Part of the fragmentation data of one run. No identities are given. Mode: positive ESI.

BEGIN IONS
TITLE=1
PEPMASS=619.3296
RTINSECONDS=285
560.176 999
601.477 282
END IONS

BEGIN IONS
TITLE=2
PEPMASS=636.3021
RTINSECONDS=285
219.184 184
335.168 97
453.124 113
509.167 120
509.191 80
565.257 63
619.294 215
619.325 353
621.251 89
621.312 999
END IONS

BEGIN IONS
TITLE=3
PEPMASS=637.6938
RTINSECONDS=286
223.052 57
271.206 71
279.115 81
335.178 118
453.124 118
509.186 277
565.250 342
621.312 999
END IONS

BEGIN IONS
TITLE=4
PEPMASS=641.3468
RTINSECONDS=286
455.130 34
456.132 32
511.193 115
512.196 162
567.258 65
568.260 177
623.319 64
624.321 999
641.347 204
END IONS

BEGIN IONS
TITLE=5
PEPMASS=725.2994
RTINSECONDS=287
623.317 42
624.320 82
643.294 999
684.238 51
725.294 545
END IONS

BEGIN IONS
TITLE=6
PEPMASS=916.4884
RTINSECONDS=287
509.189 33
565.247 66
621.313 999
638.341 472
916.494 104
END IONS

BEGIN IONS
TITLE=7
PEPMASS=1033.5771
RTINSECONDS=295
413.268 480
643.295 568
1033.578 999
END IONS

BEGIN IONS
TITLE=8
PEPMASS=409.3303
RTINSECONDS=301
57.071 32
71.087 47
85.100 32
113.133 34
149.023 910
150.026 449
151.072 40
165.095 33
167.033 160
168.038 61
179.111 36
262.149 32
279.163 56
280.163 85
392.289 999
409.334 358
END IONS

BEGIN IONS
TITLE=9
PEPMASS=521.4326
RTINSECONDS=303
59.063 179
88.112 54
89.113 18
102.127 8
104.106 6
131.083 5
177.113 6
391.349 9
415.279 13
444.390 13
504.323 11
519.745 11
521.434 999
END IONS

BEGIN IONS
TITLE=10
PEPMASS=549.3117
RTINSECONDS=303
133.061 12
204.980 16
317.111 63
325.054 45
377.144 20
381.130 92
429.359 49
433.335 21
437.188 230
489.242 25
489.264 92
489.395 25
493.252 384
532.304 17
549.314 999
END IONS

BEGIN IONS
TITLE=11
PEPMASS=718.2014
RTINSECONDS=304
184.072 157
616.180 999
718.206 221
END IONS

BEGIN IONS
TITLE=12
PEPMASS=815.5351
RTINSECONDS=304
163.110 26
184.073 59
219.175 217
353.263 16
413.266 293
425.329 14
580.336 21
602.321 22
630.302 14
630.340 15
658.379 54
686.370 45
686.391 27
714.464 21
797.552 29
797.596 23
798.511 101
815.541 999
END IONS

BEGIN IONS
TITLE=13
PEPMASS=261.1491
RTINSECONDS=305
98.976 866
99.976 306
139.998 435
141.006 146
158.993 303
160.006 233
160.040 78
174.125 81
180.986 165
200.028 87
201.027 999
END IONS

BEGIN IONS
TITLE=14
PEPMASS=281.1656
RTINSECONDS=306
121.026 50
122.033 39
149.022 569
150.026 716
151.027 999
205.083 46
206.087 81
207.091 204
281.164 272
END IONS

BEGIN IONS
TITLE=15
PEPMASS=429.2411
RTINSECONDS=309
59.062 25
88.113 19
102.130 8
137.095 18
165.092 165
173.102 7
179.112 7
191.110 19
301.134 14
328.208 5
388.357 49
411.357 17
411.380 17
429.242 999
END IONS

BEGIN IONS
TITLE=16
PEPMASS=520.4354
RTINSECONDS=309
88.112 587
104.105 48
129.098 31
184.074 147
289.285 31
355.074 35
357.246 26
371.098 35
404.370 37
433.154 29
460.349 44
460.384 118
502.326 41
503.226 72
503.293 31
503.323 123
503.395 41
520.438 999
END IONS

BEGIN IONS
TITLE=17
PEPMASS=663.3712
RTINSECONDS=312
59.061 67
273.178 7
301.139 24
369.346 32
385.191 28
385.239 11
413.260 9
495.264 12
551.318 23
565.543 10
607.417 17
617.170 14
645.177 30
646.079 11
646.405 14
646.469 25
646.504 18
663.372 999
END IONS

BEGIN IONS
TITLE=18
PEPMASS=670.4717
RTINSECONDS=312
119.085 132
239.234 75
369.363 37
385.299 186
501.357 134
519.372 331
617.190 29
653.460 951
670.482 999
END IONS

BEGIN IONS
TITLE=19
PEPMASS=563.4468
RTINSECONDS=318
59.062 359
172.149 11
173.083 144
285.166 155
285.183 21
367.330 65
413.258 60
413.275 51
443.343 35
487.363 74
563.445 999
END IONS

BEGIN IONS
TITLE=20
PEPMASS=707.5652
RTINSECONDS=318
184.072 16
185.076 8
186.076 6
429.245 17
494.494 7
500.492 10
518.495 11
524.504 106
648.492 210
705.308 14
707.571 999
END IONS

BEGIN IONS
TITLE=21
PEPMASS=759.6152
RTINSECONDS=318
184.073 212
701.563 999
759.612 231
END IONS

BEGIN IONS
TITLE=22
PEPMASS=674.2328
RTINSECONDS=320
614.185 554
616.180 999
674.233 309
END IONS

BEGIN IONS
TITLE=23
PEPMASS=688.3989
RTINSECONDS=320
149.025 223
163.116 222
184.077 129
219.174 513
236.239 299
279.163 250
280.165 165
369.355 268
391.290 324
392.289 759
393.292 447
490.471 186
508.476 391
586.186 463
632.317 249
632.348 246
670.525 999
671.478 150
END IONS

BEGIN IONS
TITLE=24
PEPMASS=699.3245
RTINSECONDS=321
301.139 39
421.360 65
522.138 81
522.158 69
579.535 123
595.177 183
638.166 75
639.167 999
640.466 104
657.174 221
681.544 62
682.394 148
END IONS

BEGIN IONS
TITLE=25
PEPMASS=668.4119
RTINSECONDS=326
159.080 55
215.144 43
231.078 38
253.121 52
309.188 41
539.254 62
595.316 221
651.379 999
668.410 174
END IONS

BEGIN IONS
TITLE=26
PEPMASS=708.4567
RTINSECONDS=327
88.112 999
184.072 276
317.110 50
430.254 108
593.501 53
593.513 73
621.341 436
621.389 85
649.478 51
649.512 51
END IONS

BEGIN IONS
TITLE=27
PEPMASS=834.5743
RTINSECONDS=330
184.072 10
293.227 26
311.238 55
313.274 307
385.273 54
427.380 15
489.309 39
561.307 27
623.510 29
641.514 112
649.519 48
776.573 18
817.558 10
834.576 999
END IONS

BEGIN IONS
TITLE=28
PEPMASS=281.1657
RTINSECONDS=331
121.028 50
122.032 45
149.022 596
150.025 850
151.028 999
205.084 43
206.087 89
207.091 186
281.165 280
END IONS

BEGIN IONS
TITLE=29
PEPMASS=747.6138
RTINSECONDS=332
184.073 225
301.140 918
469.365 545
689.561 999
747.605 179
END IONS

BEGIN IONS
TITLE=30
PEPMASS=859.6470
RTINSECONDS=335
413.266 999
469.366 151
777.518 51
END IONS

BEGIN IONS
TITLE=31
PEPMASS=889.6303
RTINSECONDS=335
442.302 23
752.543 31
759.573 511
776.524 21
802.531 40
804.540 42
804.570 21
806.579 31
826.521 17
827.533 22
829.496 52
829.560 39
831.528 22
831.574 86
831.645 34
871.630 170
872.601 16
889.626 999
END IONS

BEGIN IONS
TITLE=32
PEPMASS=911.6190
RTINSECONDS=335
430.388 8
435.184 9
517.304 11
517.321 15
643.458 13
767.478 24
780.550 10
826.539 195
827.535 14
829.508 13
829.573 7
853.553 22
853.606 10
867.514 18
867.540 29
867.566 14
908.628 12
911.619 999
END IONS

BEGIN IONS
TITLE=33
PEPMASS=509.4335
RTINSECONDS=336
59.062 318
119.027 36
151.077 12
165.096 31
219.137 13
230.242 10
275.198 18
279.200 14
293.216 31
391.291 13
391.318 46
409.324 33
409.351 17
451.374 161
451.408 23
509.430 999
END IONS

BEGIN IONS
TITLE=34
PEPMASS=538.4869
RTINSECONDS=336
88.113 795
165.089 127
177.085 44
179.111 77
217.150 49
307.238 87
321.254 89
335.271 121
391.318 49
391.342 49
409.342 320
451.372 999
480.261 90
503.428 148
521.413 75
521.514 113
521.528 56
538.488 899
END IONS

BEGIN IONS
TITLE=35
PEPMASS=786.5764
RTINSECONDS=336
184.073 29
263.236 13
310.311 18
311.259 36
313.274 149
337.275 124
339.288 49
361.268 11
362.280 13
513.303 17
513.322 15
575.501 313
593.514 53
601.518 21
645.493 31
728.587 19
769.564 22
786.578 999
END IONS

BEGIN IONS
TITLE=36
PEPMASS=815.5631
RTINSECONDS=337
184.070 71
219.173 127
233.189 51
626.520 41
632.470 18
639.493 16
643.466 72
752.530 25
756.452 15
757.532 17
757.565 37
767.460 64
798.548 49
802.522 20
803.561 31
804.559 460
805.547 23
815.552 999
END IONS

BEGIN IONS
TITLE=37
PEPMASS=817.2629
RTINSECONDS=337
179.106 157
184.072 285
219.174 399
526.294 68
536.346 50
632.322 41
644.477 106
688.385 95
730.539 999
744.462 55
800.518 335
804.539 38
804.556 57
805.530 130
805.562 46
806.567 154
814.923 46
817.259 382
END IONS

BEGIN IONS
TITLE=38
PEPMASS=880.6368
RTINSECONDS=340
97.078 30
184.073 126
520.504 39
538.518 308
556.529 999
602.527 94
603.525 194
697.500 49
718.587 44
780.555 410
781.552 58
793.556 39
821.491 69
822.576 252
836.522 71
862.617 103
863.560 101
END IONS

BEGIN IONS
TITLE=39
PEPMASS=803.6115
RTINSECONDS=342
184.071 34
203.142 33
219.173 999
220.177 901
221.180 391
620.475 153
730.473 89
744.469 186
786.536 521
800.989 45
END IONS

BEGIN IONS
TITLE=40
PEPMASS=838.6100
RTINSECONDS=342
184.073 101
780.555 999
838.610 216
END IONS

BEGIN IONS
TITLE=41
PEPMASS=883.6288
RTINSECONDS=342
100.111 36
184.072 19
317.142 9
339.071 5
446.167 10
447.174 15
605.490 6
665.329 16
756.565 16
781.554 60
782.565 136
783.576 16
823.449 8
823.520 13
823.569 13
825.601 16
880.771 7
883.628 999
END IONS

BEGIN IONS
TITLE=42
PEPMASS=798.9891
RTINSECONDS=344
113.138 32
149.019 149
184.070 808
186.081 83
262.251 49
264.265 75
279.153 77
386.282 120
391.281 999
392.283 60
496.344 85
497.367 102
618.539 152
756.547 147
758.549 42
780.555 256
780.586 661
796.039 43
END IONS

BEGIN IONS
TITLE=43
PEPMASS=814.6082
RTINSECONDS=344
184.073 115
756.558 999
814.604 284
END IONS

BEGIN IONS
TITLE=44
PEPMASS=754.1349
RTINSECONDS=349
184.073 999
185.077 58
543.501 75
571.479 45
620.477 67
621.476 60
666.502 66
667.500 70
668.488 56
703.579 270
704.582 419
705.590 214
725.558 400
726.561 499
727.567 294
743.459 62
744.472 61
745.478 43
END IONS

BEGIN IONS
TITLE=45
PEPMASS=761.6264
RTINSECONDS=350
184.073 229
703.578 999
END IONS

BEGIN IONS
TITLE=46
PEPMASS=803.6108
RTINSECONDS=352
184.073 250
219.174 26
220.177 20
620.476 33
703.581 10
744.467 39
745.562 12
782.568 124
783.571 106
785.600 11
786.538 8
803.602 999
END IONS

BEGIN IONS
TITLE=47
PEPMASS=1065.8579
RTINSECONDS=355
184.078 110
666.455 41
666.502 90
703.579 999
704.601 65
725.535 148
725.568 539
725.602 74
726.572 92
782.560 85
783.611 34
784.600 34
804.552 60
805.563 60
806.554 140
807.571 45
828.534 46
1065.854 330
END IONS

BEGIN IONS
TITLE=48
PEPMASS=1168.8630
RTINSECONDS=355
184.073 58
666.488 108
667.480 63
703.583 273
704.583 72
725.558 999
726.558 559
727.570 167
769.474 51
782.544 48
783.555 82
804.557 272
805.552 183
806.550 83
806.581 116
828.551 401
829.557 281
830.573 49
END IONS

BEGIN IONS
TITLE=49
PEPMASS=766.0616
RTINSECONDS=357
146.983 86
184.073 398
542.486 81
561.488 142
577.526 232
583.471 571
625.531 118
666.485 118
703.572 392
707.466 739
707.546 169
708.544 88
725.559 540
726.559 248
756.555 591
757.561 999
758.566 515
766.062 218
END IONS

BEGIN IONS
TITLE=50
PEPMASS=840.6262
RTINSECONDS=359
184.073 101
782.573 999
END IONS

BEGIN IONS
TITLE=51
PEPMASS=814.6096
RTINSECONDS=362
184.073 298
673.522 38
756.559 999
END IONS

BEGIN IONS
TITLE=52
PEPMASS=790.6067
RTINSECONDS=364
184.074 139
369.353 999
404.390 461
732.554 908
END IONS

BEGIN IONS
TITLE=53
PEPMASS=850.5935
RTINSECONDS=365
184.073 107
651.534 16
806.578 141
806.614 26
832.594 16
850.602 999
END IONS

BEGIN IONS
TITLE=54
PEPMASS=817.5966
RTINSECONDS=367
184.073 195
645.487 141
769.480 169
806.573 999
807.575 219
808.581 54
809.582 53
817.592 432
END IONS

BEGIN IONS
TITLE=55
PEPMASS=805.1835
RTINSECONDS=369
184.073 999
621.486 50
622.491 69
746.480 80
782.576 101
784.583 44
END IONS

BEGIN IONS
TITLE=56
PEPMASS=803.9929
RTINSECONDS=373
146.981 34
184.073 360
599.512 86
621.488 892
745.482 999
758.572 891
782.569 412
783.581 374
784.573 131
801.977 40
END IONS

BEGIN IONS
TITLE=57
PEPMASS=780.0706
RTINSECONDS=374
184.073 444
185.076 55
597.491 62
721.484 92
758.571 659
759.576 999
760.579 524
END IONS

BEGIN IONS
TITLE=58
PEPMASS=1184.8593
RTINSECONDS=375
184.070 158
621.483 58
745.513 286
746.485 41
758.570 96
780.553 70
780.578 56
782.577 585
783.546 116
783.574 195
783.601 186
804.563 999
805.542 271
805.568 490
806.572 57
829.578 72
854.560 73
1184.852 34
END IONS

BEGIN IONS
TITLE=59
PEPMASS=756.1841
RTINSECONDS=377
124.998 41
184.073 999
185.079 76
615.538 81
END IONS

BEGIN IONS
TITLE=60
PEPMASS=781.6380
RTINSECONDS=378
146.981 96
184.073 886
575.506 41
576.509 173
597.486 156
598.490 711
621.486 87
721.481 172
722.484 999
745.479 91
758.571 639
759.575 92
779.063 52
END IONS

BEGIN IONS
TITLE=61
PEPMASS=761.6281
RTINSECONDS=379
184.073 999
185.076 504
186.077 394
187.080 55
759.151 78
END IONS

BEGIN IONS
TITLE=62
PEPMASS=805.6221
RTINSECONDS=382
184.073 400
622.491 23
746.486 27
784.588 581
785.591 530
786.596 22
805.621 999
END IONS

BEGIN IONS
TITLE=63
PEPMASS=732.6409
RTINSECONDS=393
124.999 41
184.073 999
185.076 327
714.597 101
730.270 51
END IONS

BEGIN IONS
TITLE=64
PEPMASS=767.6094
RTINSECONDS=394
184.074 999
185.077 171
527.335 37
582.548 40
625.523 37
626.524 575
765.130 42
END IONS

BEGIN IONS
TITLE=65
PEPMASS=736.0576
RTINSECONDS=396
124.999 37
184.073 999
185.076 197
END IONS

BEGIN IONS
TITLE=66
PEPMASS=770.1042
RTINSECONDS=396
124.998 33
184.073 999
185.075 179
186.076 36
727.467 37
END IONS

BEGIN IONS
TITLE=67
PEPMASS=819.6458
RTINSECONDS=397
184.073 707
185.076 117
760.586 103
761.593 999
810.599 33
811.610 32
816.993 33
END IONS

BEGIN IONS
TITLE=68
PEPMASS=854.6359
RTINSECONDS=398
184.072 96
796.584 999
854.629 473
END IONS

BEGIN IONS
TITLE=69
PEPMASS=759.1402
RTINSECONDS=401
184.072 999
185.076 141
END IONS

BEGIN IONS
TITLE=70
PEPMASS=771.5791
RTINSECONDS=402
184.073 301
599.501 82
723.489 159
760.587 999
761.586 97
END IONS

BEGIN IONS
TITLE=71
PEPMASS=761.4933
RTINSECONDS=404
86.098 39
125.000 92
184.073 999
184.962 56
185.076 401
496.343 34
497.345 49
759.165 189
END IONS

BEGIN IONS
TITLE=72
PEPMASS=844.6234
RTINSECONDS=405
184.073 338
185.075 34
761.594 129
786.604 864
834.603 479
835.608 999
836.612 984
837.615 375
844.633 754
END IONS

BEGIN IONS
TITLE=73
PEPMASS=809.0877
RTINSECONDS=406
146.982 80
184.073 999
185.076 73
599.496 73
603.542 88
625.514 358
626.520 304
673.525 98
674.514 79
749.512 384
750.515 399
760.588 738
761.593 649
782.572 779
783.575 619
797.510 158
798.511 74
809.088 323
END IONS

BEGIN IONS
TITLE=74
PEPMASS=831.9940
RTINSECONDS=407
184.073 429
185.077 47
649.519 173
773.513 183
786.605 50
810.600 872
811.605 999
812.608 253
END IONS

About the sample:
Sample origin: Mus musculus
Study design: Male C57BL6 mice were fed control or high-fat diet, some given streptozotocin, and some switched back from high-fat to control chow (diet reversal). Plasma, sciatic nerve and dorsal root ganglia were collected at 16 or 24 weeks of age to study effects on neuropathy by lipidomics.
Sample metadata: treatment: high-fat diet; strain: C57BL/6; time: 24 weeks of age; material: plasma
Study: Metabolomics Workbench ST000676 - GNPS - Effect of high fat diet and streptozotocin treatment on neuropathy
